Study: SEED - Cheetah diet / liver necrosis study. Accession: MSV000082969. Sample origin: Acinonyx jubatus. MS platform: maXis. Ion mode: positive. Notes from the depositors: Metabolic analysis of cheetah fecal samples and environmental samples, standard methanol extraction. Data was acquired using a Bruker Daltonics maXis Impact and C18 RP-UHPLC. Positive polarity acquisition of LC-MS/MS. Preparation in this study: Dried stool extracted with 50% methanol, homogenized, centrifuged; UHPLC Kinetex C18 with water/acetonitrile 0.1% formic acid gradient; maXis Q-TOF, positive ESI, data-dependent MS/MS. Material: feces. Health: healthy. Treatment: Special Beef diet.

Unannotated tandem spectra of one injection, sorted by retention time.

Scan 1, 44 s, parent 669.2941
- 163.0710, 11
- 204.0956, 21
- 214.0791, 17
- 232.0932, 34
- 276.1570, 34
- 299.1711, 11
- 317.1844, 10
- 327.1654, 23
- 345.1763, 20
- 402.1999, 10
- 507.2437, 19
- 508.2354, 9
- 622.0285, 100
- 623.0396, 19

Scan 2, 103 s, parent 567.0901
- 114.0379, 11
- 122.0274, 11
- 160.0433, 100
- 161.0454, 12
- 162.0519, 13
- 213.1215, 13
- 278.1494, 11
- 293.0588, 24
- 294.0433, 20
- 295.0523, 10
- 311.0717, 27
- 321.0507, 13
- 349.0872, 37
- 350.0868, 15

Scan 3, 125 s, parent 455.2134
- 70.0659, 6
- 116.0715, 19
- 171.0742, 5
- 186.0878, 4
- 189.0871, 5
- 195.0761, 81
- 196.0796, 4
- 213.0845, 5
- 223.0716, 100
- 224.0745, 12
- 286.1369, 6
- 294.1465, 11
- 322.1433, 5
- 438.1985, 4

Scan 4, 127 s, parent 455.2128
- 116.0702, 13
- 122.0619, 3
- 149.0717, 3
- 169.0605, 3
- 189.0867, 4
- 195.0767, 79
- 196.0794, 9
- 223.0715, 100
- 224.0748, 12
- 232.1447, 6
- 245.1509, 4
- 294.1431, 9
- 322.1401, 3
- 358.1936, 5

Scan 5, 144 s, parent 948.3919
- 127.0386, 13
- 138.0545, 35
- 145.0504, 19
- 163.0587, 46
- 168.0652, 42
- 204.0870, 100
- 205.0916, 20
- 273.1184, 15
- 274.0924, 17
- 366.1391, 27
- 500.2678, 18
- 517.3024, 22
- 720.3804, 68
- 721.3834, 19

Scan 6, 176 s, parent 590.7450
- 110.0722, 54
- 116.0710, 100
- 172.0762, 38
- 184.0767, 39
- 195.0899, 24
- 197.1036, 25
- 203.1040, 29
- 208.0732, 18
- 225.0998, 66
- 240.1140, 17
- 274.1075, 68
- 275.1113, 15
- 286.1139, 16
- 303.1332, 16

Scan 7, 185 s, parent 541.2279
- 84.0439, 7
- 84.0816, 6
- 86.0971, 8
- 116.0705, 7
- 120.0817, 11
- 129.1059, 9
- 136.0739, 8
- 157.0993, 6
- 173.0928, 16
- 173.1288, 6
- 213.1226, 7
- 221.1543, 6
- 335.0928, 8
- 541.2261, 100

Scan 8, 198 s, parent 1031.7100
- 102.0565, 9
- 130.0644, 5
- 159.0927, 8
- 186.0764, 5
- 187.1078, 100
- 188.1088, 9
- 189.0905, 5
- 204.0861, 14
- 274.0966, 6
- 286.1735, 10
- 420.1490, 5
- 426.1527, 9
- 1031.6979, 5

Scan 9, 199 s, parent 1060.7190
- 70.0646, 13
- 86.0981, 11
- 138.0539, 6
- 173.0907, 9
- 185.0931, 5
- 187.1088, 100
- 188.1093, 13
- 189.0872, 7
- 204.0864, 22
- 265.1019, 5
- 286.1770, 7
- 301.1274, 5
- 366.1394, 11
- 1060.7220, 5

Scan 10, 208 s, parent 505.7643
- 120.0812, 23
- 121.0846, 2
- 199.1088, 3
- 215.1407, 2
- 227.1029, 2
- 249.1219, 2
- 255.0659, 100
- 256.0697, 16
- 257.0716, 2
- 258.1467, 2
- 267.1500, 4
- 276.1555, 2
- 277.1202, 2
- 373.2091, 6

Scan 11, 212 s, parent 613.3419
- 116.0722, 7
- 177.0551, 6
- 181.0487, 7
- 183.1517, 5
- 207.1139, 7
- 211.1442, 6
- 255.0670, 53
- 256.0694, 13
- 277.0491, 100
- 278.0522, 17
- 286.1575, 8
- 295.0573, 6
- 357.0092, 7
- 613.3460, 52

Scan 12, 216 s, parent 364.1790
- 110.0717, 2
- 126.0211, 3
- 127.0869, 2
- 137.0475, 7
- 193.1607, 5
- 225.0538, 7
- 229.0853, 7
- 242.0569, 3
- 257.0776, 3
- 270.0545, 19
- 271.0569, 5
- 285.0167, 2
- 285.0760, 100
- 286.0817, 19

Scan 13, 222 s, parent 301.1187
- 122.0615, 7
- 123.0672, 9
- 128.0560, 6
- 138.0367, 11
- 156.0477, 100
- 157.0516, 5
- 158.0437, 6
- 179.1302, 7
- 212.1104, 19
- 227.1234, 5
- 240.0953, 5
- 241.0939, 8
- 242.0982, 8
- 243.1110, 4

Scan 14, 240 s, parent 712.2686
- 255.0661, 2
- 409.2362, 4
- 532.2068, 2
- 534.2537, 9
- 535.2557, 2
- 550.2158, 53
- 551.2208, 18
- 552.2181, 5
- 554.2545, 2
- 568.2299, 8
- 569.2269, 2
- 570.2283, 2
- 696.3061, 2
- 712.2695, 100

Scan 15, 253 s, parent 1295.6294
- 127.0406, 17
- 169.0515, 23
- 187.0606, 23
- 205.0715, 100
- 206.0742, 15
- 283.0829, 14
- 421.3491, 35
- 439.3576, 76
- 440.3592, 25
- 457.3675, 36
- 478.2646, 13
- 698.3204, 32
- 714.2867, 23
- 720.2941, 16

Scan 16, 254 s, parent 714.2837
- 411.2533, 1
- 522.2272, 1
- 534.2257, 1
- 536.2690, 3
- 537.2743, 1
- 552.2343, 7
- 553.2389, 3
- 554.2321, 1
- 573.3027, 1
- 574.3026, 1
- 698.3199, 3
- 699.3212, 2
- 714.2850, 100

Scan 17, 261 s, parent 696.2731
- 148.0045, 1
- 516.2090, 1
- 518.2550, 3
- 519.2581, 1
- 534.2210, 18
- 535.2248, 6
- 536.2266, 2
- 576.2331, 1
- 577.2401, 1
- 680.3078, 1
- 696.2732, 100

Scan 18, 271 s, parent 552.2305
- 126.0222, 5
- 148.0069, 2
- 432.2721, 2
- 463.2679, 1
- 484.2460, 2
- 500.2201, 11
- 501.2176, 5
- 518.2266, 23
- 519.2329, 6
- 520.2351, 2
- 536.2370, 100
- 537.2419, 33
- 538.2442, 8
- 552.2325, 5

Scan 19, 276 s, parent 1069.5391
- 462.2703, 48
- 500.2162, 85
- 518.2227, 28
- 538.2842, 77
- 554.2470, 100
- 560.2632, 45
- 961.4756, 49
- 962.4845, 35
- 979.4887, 24
- 1015.5013, 32
- 1033.5149, 56
- 1034.5316, 32
- 1051.5240, 48
- 1052.5192, 27

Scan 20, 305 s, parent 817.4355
- 148.0029, 4
- 189.1620, 5
- 191.1803, 4
- 199.0227, 12
- 201.1606, 5
- 205.1988, 5
- 276.0092, 4
- 440.3583, 4
- 623.3882, 14
- 624.3967, 13
- 641.4111, 23
- 642.4106, 12
- 643.4171, 4
- 817.4333, 100

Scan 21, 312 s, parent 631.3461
- 109.0295, 6
- 141.0175, 10
- 159.0300, 4
- 169.0480, 10
- 287.1373, 4
- 299.1398, 17
- 301.1153, 4
- 469.2999, 4
- 516.2007, 5
- 522.2294, 4
- 534.2208, 7
- 590.1412, 5
- 594.1789, 4
- 631.3468, 100

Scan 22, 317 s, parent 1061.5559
- 141.0201, 7
- 145.0507, 6
- 159.0285, 8
- 163.0613, 15
- 217.1939, 6
- 321.0809, 8
- 365.3168, 6
- 405.3499, 21
- 406.3591, 5
- 423.3605, 100
- 424.3635, 28
- 425.3692, 8
- 581.3868, 12
- 599.3966, 10

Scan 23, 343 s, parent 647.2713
- 205.0930, 4
- 229.0990, 4
- 255.1140, 10
- 286.1319, 7
- 299.1398, 100
- 300.1429, 24
- 301.1209, 11
- 327.1349, 16
- 329.1476, 4
- 441.1693, 12
- 442.1747, 5
- 443.1818, 12
- 444.1820, 5
- 647.2701, 32

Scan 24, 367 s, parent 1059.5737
- 109.1026, 6
- 163.0594, 8
- 201.1644, 5
- 203.1795, 9
- 217.1981, 6
- 287.0793, 6
- 365.3250, 7
- 405.3519, 9
- 406.3588, 6
- 423.3621, 100
- 424.3648, 26
- 581.3765, 7
- 599.3936, 10
- 600.3937, 7

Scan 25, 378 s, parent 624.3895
- 122.0602, 5
- 165.0905, 3
- 174.0587, 11
- 189.0694, 5
- 191.0846, 5
- 282.2790, 3
- 323.1061, 6
- 393.9712, 3
- 455.9893, 2
- 475.9922, 3
- 477.9908, 4
- 540.0061, 13
- 558.0163, 4
- 622.0289, 100

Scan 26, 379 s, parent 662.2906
- 190.0876, 5
- 255.1128, 11
- 299.1384, 5
- 300.1469, 5
- 313.1548, 100
- 314.1606, 21
- 315.1364, 9
- 341.1494, 13
- 455.1813, 14
- 456.1847, 5
- 457.1943, 13
- 458.1994, 4
- 529.2441, 4
- 662.2892, 16

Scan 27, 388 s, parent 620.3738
- 174.0591, 6
- 191.0842, 6
- 289.9420, 8
- 331.9540, 13
- 351.9616, 10
- 393.9707, 18
- 413.9754, 12
- 415.9704, 11
- 455.9908, 14
- 475.9936, 16
- 477.9886, 30
- 540.0060, 100
- 541.0066, 11
- 558.0170, 35

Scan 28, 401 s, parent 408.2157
- 85.0293, 3
- 408.2150, 100

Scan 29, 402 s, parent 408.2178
- 85.0290, 4
- 110.0715, 5
- 408.2167, 100

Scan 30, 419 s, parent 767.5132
- 337.2549, 6
- 338.2563, 4
- 462.2709, 4
- 463.2815, 3
- 767.5131, 100

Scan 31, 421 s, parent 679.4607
- 149.0981, 5
- 308.2125, 4
- 677.4444, 4
- 679.4595, 100

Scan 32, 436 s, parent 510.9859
- 141.0147, 67
- 158.0412, 100
- 159.0447, 13
- 429.3228, 20
- 508.3324, 5

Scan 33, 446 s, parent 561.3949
- 97.0653, 10
- 123.0815, 4
- 149.0949, 4
- 177.1279, 11
- 257.1916, 6
- 271.2055, 5
- 365.3192, 8
- 383.3333, 64
- 384.3344, 11
- 401.3422, 100
- 402.3460, 24
- 403.3471, 6
- 501.3580, 5
- 561.4013, 8

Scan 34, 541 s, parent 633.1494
- 223.0629, 3
- 225.0621, 4
- 267.0001, 2
- 283.2628, 3
- 285.0106, 3
- 287.0072, 2
- 299.0610, 4
- 301.0618, 3
- 311.2982, 4
- 355.0681, 5
- 356.0739, 2
- 357.0689, 10
- 373.0986, 3
- 633.1509, 100

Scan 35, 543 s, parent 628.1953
- 73.0476, 12
- 223.0640, 46
- 225.0418, 22
- 266.9999, 13
- 281.0509, 21
- 285.0109, 25
- 297.0824, 10
- 299.0627, 39
- 341.0176, 11
- 355.0706, 100
- 356.0722, 29
- 357.0696, 12
- 359.0268, 18
- 371.1042, 20

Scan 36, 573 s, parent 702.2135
- 223.0639, 32
- 225.0440, 12
- 267.0017, 15
- 281.0514, 15
- 285.0092, 24
- 299.0627, 38
- 300.0641, 14
- 341.0197, 17
- 355.0703, 100
- 356.0734, 29
- 357.0693, 20
- 359.0288, 34
- 371.1010, 25
- 429.0858, 23

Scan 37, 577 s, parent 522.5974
- 190.9023, 4
- 522.5984, 100

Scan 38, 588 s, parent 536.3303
- 184.8890, 6
- 253.0443, 38
- 254.0523, 6
- 281.2945, 29
- 282.2804, 100
- 283.2825, 18
- 299.3052, 29
- 309.1059, 45
- 310.1067, 6
- 365.1684, 43
- 366.1701, 14
- 421.2290, 10
- 422.2299, 7
- 499.2765, 18

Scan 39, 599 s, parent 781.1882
- 223.0628, 5
- 285.0085, 3
- 299.0637, 5
- 301.0573, 3
- 355.0708, 7
- 356.0700, 7
- 357.0670, 11
- 358.0645, 3
- 359.0298, 3
- 361.0313, 3
- 371.1012, 4
- 373.0974, 3
- 431.0878, 4
- 781.1877, 100

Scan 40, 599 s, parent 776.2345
- 223.0643, 34
- 281.0503, 17
- 285.0093, 16
- 297.0830, 10
- 299.0618, 34
- 300.0608, 10
- 341.0211, 16
- 355.0699, 100
- 356.0702, 32
- 357.0690, 18
- 359.0285, 29
- 371.1013, 32
- 372.1022, 16
- 429.0916, 20

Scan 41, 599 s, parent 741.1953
- 149.0450, 42
- 167.0553, 23
- 221.0849, 18
- 225.0426, 16
- 239.0957, 28
- 281.0511, 62
- 299.0620, 100
- 300.0643, 22
- 341.0203, 24
- 355.0686, 21
- 359.0278, 53
- 360.0298, 18
- 415.0364, 28
- 416.0356, 18

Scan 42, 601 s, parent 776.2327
- 223.0634, 38
- 281.0508, 21
- 285.0104, 17
- 297.0771, 10
- 299.0622, 39
- 355.0703, 100
- 356.0701, 39
- 357.0673, 28
- 359.0275, 35
- 360.0288, 12
- 371.1003, 30
- 372.1018, 10
- 429.0877, 17
- 445.1183, 15

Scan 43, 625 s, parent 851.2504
- 223.0634, 23
- 281.0509, 13
- 285.0114, 14
- 299.0607, 34
- 300.0593, 9
- 341.0169, 11
- 355.0703, 100
- 356.0710, 27
- 357.0692, 23
- 359.0272, 28
- 371.1017, 32
- 372.1038, 19
- 429.0886, 32
- 445.1163, 10

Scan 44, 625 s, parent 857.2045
- 84.9489, 4
- 190.9005, 6
- 223.0615, 3
- 287.0073, 4
- 355.0744, 9
- 356.0743, 4
- 357.0651, 12
- 358.0700, 4
- 359.0688, 5
- 360.0218, 4
- 373.0938, 5
- 431.0853, 3
- 855.2057, 100
- 857.2054, 89

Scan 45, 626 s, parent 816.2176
- 147.0660, 18
- 149.0449, 18
- 167.0558, 16
- 221.0849, 17
- 225.0450, 21
- 239.0973, 36
- 281.0520, 18
- 285.0096, 26
- 299.0615, 48
- 300.0623, 16
- 355.0691, 100
- 356.0698, 33
- 357.0699, 26
- 359.0240, 22

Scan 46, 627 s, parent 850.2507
- 223.0644, 23
- 225.0416, 11
- 281.0520, 13
- 285.0091, 16
- 299.0632, 38
- 341.0197, 16
- 355.0706, 100
- 356.0706, 38
- 357.0687, 21
- 359.0290, 33
- 371.1017, 46
- 372.1022, 11
- 429.0887, 28
- 430.0903, 13

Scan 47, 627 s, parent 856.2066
- 190.9021, 7
- 223.0645, 10
- 281.0490, 7
- 299.0647, 10
- 301.0569, 8
- 355.0705, 25
- 356.0664, 15
- 357.0689, 25
- 358.0745, 11
- 359.0289, 9
- 360.0311, 9
- 371.1012, 10
- 373.0926, 7
- 856.2038, 100

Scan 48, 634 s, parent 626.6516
- 190.9017, 7
- 285.0088, 5
- 355.0695, 7
- 438.2980, 5
- 457.1933, 11
- 513.2570, 15
- 541.0097, 9
- 542.0081, 8
- 559.0241, 6
- 560.0298, 4
- 622.0219, 5
- 623.0322, 100
- 624.0329, 65
- 625.0261, 11

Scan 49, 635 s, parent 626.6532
- 190.9032, 13
- 394.9709, 5
- 457.1982, 6
- 479.0029, 5
- 513.2568, 9
- 541.0049, 14
- 542.0032, 6
- 623.0342, 100
- 623.5303, 5
- 624.0336, 60
- 625.0361, 7

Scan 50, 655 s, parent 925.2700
- 223.0647, 14
- 285.0094, 17
- 299.0610, 22
- 341.0201, 13
- 355.0701, 100
- 356.0709, 27
- 357.0683, 20
- 359.0291, 25
- 371.1010, 37
- 372.1014, 15
- 373.0964, 14
- 429.0885, 32
- 430.0887, 13
- 445.1192, 13

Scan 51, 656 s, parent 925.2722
- 223.0662, 14
- 285.0088, 18
- 299.0623, 31
- 355.0702, 100
- 356.0708, 32
- 357.0685, 19
- 359.0284, 33
- 371.1023, 37
- 372.1010, 21
- 429.0867, 30
- 430.0886, 14
- 431.0868, 14
- 445.1200, 17
- 922.0085, 20

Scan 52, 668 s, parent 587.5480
- 80.9486, 14
- 587.5496, 100

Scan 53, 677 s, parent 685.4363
- 685.4361, 100

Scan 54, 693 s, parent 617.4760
- 158.9654, 3
- 289.9433, 3
- 373.9651, 4
- 393.9704, 5
- 475.9968, 2
- 477.9883, 5
- 540.0027, 11
- 541.0068, 3
- 558.0062, 3
- 559.5164, 100
- 560.5237, 42
- 561.5284, 9
- 615.4412, 3
- 615.5807, 10

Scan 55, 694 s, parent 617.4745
- 216.9209, 3
- 393.9681, 3
- 413.9789, 3
- 455.9859, 3
- 475.9922, 5
- 477.9901, 4
- 540.0080, 15
- 559.5173, 100
- 560.5198, 43
- 561.5212, 5
- 615.4236, 3
- 615.5786, 11

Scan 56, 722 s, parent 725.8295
- 208.8926, 5
- 216.9198, 8
- 685.4413, 8
- 686.4420, 5
- 723.6127, 5
- 725.8294, 100
